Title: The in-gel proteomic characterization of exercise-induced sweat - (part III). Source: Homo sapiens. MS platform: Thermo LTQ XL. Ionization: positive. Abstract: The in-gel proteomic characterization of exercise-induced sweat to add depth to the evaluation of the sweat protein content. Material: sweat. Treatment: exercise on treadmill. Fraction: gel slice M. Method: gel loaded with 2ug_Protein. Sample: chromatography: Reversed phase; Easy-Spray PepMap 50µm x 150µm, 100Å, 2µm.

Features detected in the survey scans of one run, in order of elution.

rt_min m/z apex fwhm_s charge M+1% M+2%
5.55 354.868 5.8e2 28 - - -
5.82 371.943 7.2e2 18 - - -
5.85 402.963 7.4e2 28 - - -
5.85 367.992 5.7e2 13 - - -
5.88 1039.269 9.6e2 44 - - -
5.88 396.881 6.6e2 23 - - -
5.91 419.029 5.8e2 30 - - -
5.95 517.158 6.0e2 17 - - -
5.95 400.875 4.7e2 13 - - -
6.00 386.854 5.0e2 24 - - -
6.04 449.112 6.0e2 17 - - -
6.07 352.921 6.6e2 43 - - -
6.10 744.192 6.4e2 21 - - -
6.16 1037.269 7.4e2 53 - - -
6.16 756.247 5.7e2 39 - - -
6.19 893.231 5.3e2 25 - - -
6.22 363.022 8.1e2 39 - - -
6.22 388.894 7.2e2 60 - - -
6.24 682.228 5.7e2 18 - - -
6.30 686.199 7.6e2 60 - - -
6.55 352.921 1.5e3 35 - - -
6.66 374.904 3.3e3 33 - - -
6.66 394.885 2.8e3 25 - - -
6.66 356.894 2.7e3 28 - - -
6.66 362.914 2.4e3 40 - - -
6.66 384.900 1.7e3 45 - - -
6.66 385.068 1.6e3 55 - - -
6.66 368.886 1.4e3 28 - - -
6.66 396.881 1.3e3 42 - - -
6.66 654.139 7.9e2 97 - - -
6.75 372.908 1.4e4 25 - - -
6.75 392.889 1.3e4 30 - - -
6.75 360.917 1.3e4 44 - - -
6.75 378.928 9.1e3 44 - - -
6.75 388.912 8.4e3 40 - - -
6.75 354.897 7.0e3 25 - - -
6.75 450.885 6.3e3 25 - - -
6.75 364.894 5.7e3 37 - - -
6.75 442.871 5.0e3 25 - - -
6.75 424.861 4.7e3 18 - - -
